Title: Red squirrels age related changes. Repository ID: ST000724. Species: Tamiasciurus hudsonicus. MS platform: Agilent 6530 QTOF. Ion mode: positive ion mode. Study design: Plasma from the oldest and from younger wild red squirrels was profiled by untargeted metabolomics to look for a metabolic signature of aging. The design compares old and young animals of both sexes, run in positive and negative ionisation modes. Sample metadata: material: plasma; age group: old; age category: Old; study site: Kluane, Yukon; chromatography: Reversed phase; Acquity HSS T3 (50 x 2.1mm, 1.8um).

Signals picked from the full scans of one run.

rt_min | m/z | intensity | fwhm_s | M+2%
22.09 | 424.363 | 1.1e4 | 5 | -
22.09 | 407.336 | 7.2e3 | 4 | -
22.09 | 398.360 | 3.8e3 | 3 | -
22.09 | 367.155 | 3.4e3 | 5 | -
22.09 | 425.353 | 3.3e3 | 4 | -
22.10 | 299.258 | 1.3e4 | 3 | -
22.10 | 307.228 | 1.1e4 | 4 | -
22.10 | 684.408 | 5.8e3 | 3 | -
22.10 | 405.260 | 4.7e3 | 2 | -
22.10 | 245.161 | 4.2e3 | 3 | -
22.10 | 369.242 | 4.0e3 | 3 | -
22.10 | 101.965 | 3.8e3 | 16 | -
22.10 | 142.987 | 3.3e3 | 27 | -
22.10 | 492.322 | 3.3e3 | 4 | -
22.10 | 333.241 | 3.2e3 | 7 | -
22.10 | 300.257 | 3.0e3 | 4 | -
22.11 | 715.440 | 1.4e4 | 2 | -
22.11 | 451.362 | 1.2e4 | 4 | -
22.11 | 866.518 | 6.3e3 | 3 | -
22.11 | 415.294 | 4.4e3 | 3 | -
22.11 | 706.397 | 3.2e3 | 3 | -
22.11 | 285.241 | 3.0e3 | 4 | -
22.12 | 512.416 | 1.8e4 | 5 | -
22.12 | 495.389 | 6.3e3 | 4 | -
22.12 | 287.133 | 5.5e3 | 5 | -
22.12 | 104.107 | 5.5e3 | 8 | -
22.12 | 428.771 | 3.6e3 | 2 | -
22.12 | 283.175 | 3.6e3 | 4 | -
22.12 | 271.660 | 3.3e3 | 4 | -
22.13 | 801.985 | 1.3e4 | 4 | -
22.13 | 287.634 | 1.1e4 | 5 | -
22.13 | 289.632 | 1.1e4 | 5 | -
22.13 | 547.799 | 6.1e3 | 4 | -
22.13 | 558.296 | 6.0e3 | 3 | -
22.13 | 807.964 | 1.3e4 | 3 | -
22.13 | 806.964 | 5.8e3 | 3 | -
22.13 | 806.461 | 3.2e3 | 3 | -
22.13 | 623.437 | 3.1e3 | 4 | -
22.14 | 813.985 | 5.2e3 | 4 | -
22.14 | 818.961 | 3.6e3 | 4 | -
22.15 | 810.978 | 1.7e4 | 4 | -
22.15 | 819.965 | 6.1e3 | 3 | -
22.15 | 559.299 | 5.9e3 | 4 | -
22.15 | 822.976 | 5.8e3 | 3 | -
22.15 | 561.796 | 3.8e3 | 4 | -
22.16 | 560.299 | 1.0e4 | 4 | -
22.16 | 556.441 | 7.2e3 | 5 | -
22.16 | 563.312 | 6.1e3 | 4 | -
22.16 | 590.322 | 5.5e3 | 5 | -
22.16 | 558.797 | 2.9e3 | 4 | -
22.17 | 291.648 | 1.8e4 | 5 | -
22.17 | 300.634 | 4.8e3 | 5 | -
22.17 | 530.791 | 3.7e3 | 4 | -
22.18 | 605.424 | 1.0e4 | 5 | -
22.18 | 269.248 | 5.2e3 | 5 | -
22.18 | 258.624 | 3.8e3 | 4 | -
22.18 | 600.465 | 3.4e3 | 6 | -
22.18 | 973.624 | 1.1e4 | 3 | 22
22.18 | 786.975 | 8.9e3 | 3 | -
22.18 | 377.236 | 8.9e3 | 2 | -
22.18 | 536.300 | 8.3e3 | 4 | -
22.18 | 778.471 | 6.7e3 | 3 | -
22.18 | 535.308 | 5.1e3 | 4 | -
22.18 | 537.303 | 5.0e3 | 4 | -
22.18 | 995.614 | 4.9e3 | 3 | -
22.18 | 506.300 | 4.2e3 | 3 | -
22.18 | 538.303 | 3.6e3 | 2 | -
22.18 | 790.980 | 3.2e3 | 5 | -
22.18 | 537.797 | 3.1e3 | 3 | -
22.19 | 515.312 | 1.5e4 | 3 | -
22.19 | 399.220 | 1.2e4 | 4 | -
22.19 | 668.412 | 1.1e4 | 4 | 14
22.19 | 283.263 | 1.1e4 | 6 | -
22.19 | 276.634 | 7.2e3 | 3 | -
22.19 | 774.977 | 7.0e3 | 3 | -
22.19 | 297.148 | 6.5e3 | 3 | -
22.19 | 184.073 | 5.9e3 | 4 | -
22.19 | 534.333 | 5.5e3 | 5 | -
22.19 | 275.634 | 5.2e3 | 4 | -
22.19 | 765.974 | 5.1e3 | 2 | -
22.19 | 419.277 | 5.0e3 | 6 | -
22.19 | 649.445 | 4.7e3 | 5 | -
22.19 | 762.975 | 4.3e3 | 2 | -
22.19 | 684.411 | 3.7e3 | 4 | -
22.19 | 524.802 | 3.3e3 | 2 | -
22.20 | 240.101 | 4.6e3 | 4 | -
22.20 | 580.302 | 4.5e3 | 3 | -
22.20 | 277.633 | 3.0e3 | 4 | -
22.21 | 463.304 | 1.7e4 | 4 | -
22.21 | 718.427 | 1.1e4 | 6 | 56
22.21 | 454.293 | 1.0e4 | 4 | -
22.21 | 690.401 | 8.7e3 | 4 | -
22.21 | 844.529 | 7.4e3 | 7 | -
22.21 | 830.549 | 6.8e3 | 5 | -
22.21 | 846.545 | 6.7e3 | 5 | 56
22.21 | 868.536 | 4.5e3 | 2 | -
22.22 | 866.515 | 1.2e4 | 5 | -
22.22 | 740.414 | 9.1e3 | 5 | -
22.22 | 216.093 | 4.5e3 | 3 | -
22.22 | 273.647 | 4.2e3 | 5 | -
22.22 | 667.404 | 3.8e3 | 14 | -
22.22 | 289.252 | 3.6e3 | 5 | -
22.22 | 792.465 | 3.6e3 | 4 | -
22.22 | 750.438 | 3.3e3 | 6 | 74
22.23 | 410.258 | 1.7e4 | 3 | -
22.23 | 618.379 | 1.4e4 | 4 | -
22.23 | 864.502 | 1.3e4 | 6 | -
22.23 | 722.427 | 1.0e4 | 4 | -
22.23 | 807.444 | 9.9e3 | 2 | 31
22.23 | 373.236 | 8.5e3 | 4 | -
22.23 | 776.437 | 8.2e3 | 4 | -
22.23 | 307.234 | 8.1e3 | 3 | -
22.23 | 766.436 | 7.1e3 | 2 | 39
22.23 | 353.176 | 6.9e3 | 3 | -
22.23 | 297.241 | 5.0e3 | 5 | -
22.23 | 301.217 | 4.5e3 | 6 | -
22.23 | 754.435 | 4.5e3 | 4 | 44
22.23 | 329.245 | 3.9e3 | 6 | -
22.23 | 723.444 | 1.1e4 | 3 | -
22.23 | 842.515 | 1.0e4 | 6 | -
22.23 | 744.441 | 1.0e4 | 5 | 50
22.23 | 319.229 | 6.9e3 | 4 | -
22.23 | 732.433 | 5.4e3 | 5 | -
22.23 | 294.174 | 5.1e3 | 2 | -
22.23 | 305.246 | 5.0e3 | 6 | -
22.23 | 292.655 | 4.9e3 | 4 | -
22.23 | 480.342 | 4.4e3 | 3 | -
22.23 | 736.435 | 4.3e3 | 5 | -
22.23 | 856.555 | 3.4e3 | 7 | -
22.23 | 788.473 | 3.1e3 | 5 | -
22.23 | 758.426 | 2.9e3 | 4 | -
22.24 | 715.439 | 1.4e4 | 3 | -
22.24 | 375.250 | 1.4e4 | 3 | -
22.24 | 762.452 | 5.6e3 | 7 | -
22.24 | 437.304 | 5.5e3 | 3 | -
22.24 | 353.267 | 4.9e3 | 4 | -
22.24 | 872.556 | 4.6e3 | 6 | -
22.24 | 529.360 | 4.5e3 | 3 | -
22.24 | 760.439 | 4.3e3 | 6 | -
22.24 | 358.244 | 4.0e3 | 3 | -
22.24 | 710.419 | 3.8e3 | 6 | -
22.24 | 882.535 | 3.4e3 | 6 | 85
22.24 | 142.990 | 3.3e3 | 7 | -
22.24 | 898.525 | 3.2e3 | 6 | -
22.24 | 707.421 | 3.1e3 | 6 | -
22.25 | 349.236 | 1.7e4 | 3 | -
22.25 | 870.527 | 8.2e3 | 4 | -
22.25 | 354.299 | 7.2e3 | 3 | -
22.25 | 277.216 | 6.8e3 | 4 | -
22.25 | 194.612 | 5.9e3 | 3 | -
22.25 | 784.441 | 5.6e3 | 5 | -
22.25 | 116.986 | 4.9e3 | 6 | -
22.25 | 693.423 | 4.0e3 | 4 | -
22.25 | 742.422 | 3.1e3 | 6 | -
22.26 | 449.236 | 1.2e4 | 3 | -
22.26 | 141.959 | 1.2e4 | 7 | -
22.26 | 624.386 | 1.2e4 | 3 | -
22.26 | 99.969 | 9.7e3 | 7 | -
22.26 | 140.995 | 8.7e3 | 7 | -
22.26 | 590.425 | 8.5e3 | 4 | -
22.26 | 365.269 | 7.4e3 | 3 | -
22.26 | 617.412 | 6.4e3 | 3 | -
22.26 | 636.391 | 6.4e3 | 4 | -
22.26 | 853.505 | 5.6e3 | 3 | -
22.26 | 658.378 | 4.5e3 | 3 | -
22.26 | 167.013 | 4.4e3 | 5 | -
22.26 | 101.964 | 3.9e3 | 7 | -
22.26 | 835.486 | 3.8e3 | 3 | -
22.26 | 681.424 | 3.4e3 | 4 | -
22.26 | 126.986 | 3.4e3 | 6 | -
22.26 | 764.438 | 3.3e3 | 4 | -
22.26 | 182.983 | 3.1e3 | 7 | -
22.27 | 281.246 | 2.0e4 | 2 | -
22.27 | 640.416 | 1.8e4 | 4 | -
22.27 | 299.258 | 1.5e4 | 4 | -
22.27 | 790.556 | 1.4e4 | 4 | -
22.27 | 145.955 | 1.1e4 | 7 | -
22.27 | 806.551 | 1.0e4 | 3 | -
22.27 | 652.392 | 8.8e3 | 3 | -
22.27 | 634.448 | 8.6e3 | 4 | -
22.27 | 597.367 | 7.8e3 | 2 | -
22.27 | 734.425 | 7.2e3 | 5 | -
22.27 | 706.421 | 5.8e3 | 6 | 42
22.27 | 704.411 | 5.3e3 | 7 | -
22.27 | 748.437 | 4.7e3 | 6 | -
22.27 | 664.398 | 4.6e3 | 4 | -
22.27 | 832.552 | 4.3e3 | 7 | -
22.27 | 510.347 | 3.7e3 | 7 | -
22.27 | 638.396 | 3.6e3 | 4 | -
22.27 | 263.236 | 3.5e3 | 3 | -
22.27 | 340.282 | 3.5e3 | 3 | -
22.27 | 786.449 | 3.3e3 | 7 | -
22.27 | 561.384 | 3.1e3 | 4 | -
22.27 | 140.961 | 3.0e3 | 7 | -
22.28 | 694.417 | 7.2e3 | 3 | -
22.28 | 416.772 | 7.0e3 | 2 | -
22.28 | 688.388 | 5.9e3 | 6 | -
22.28 | 814.548 | 5.8e3 | 2 | -
22.28 | 356.227 | 4.8e3 | 2 | -
22.28 | 397.234 | 3.9e3 | 4 | -
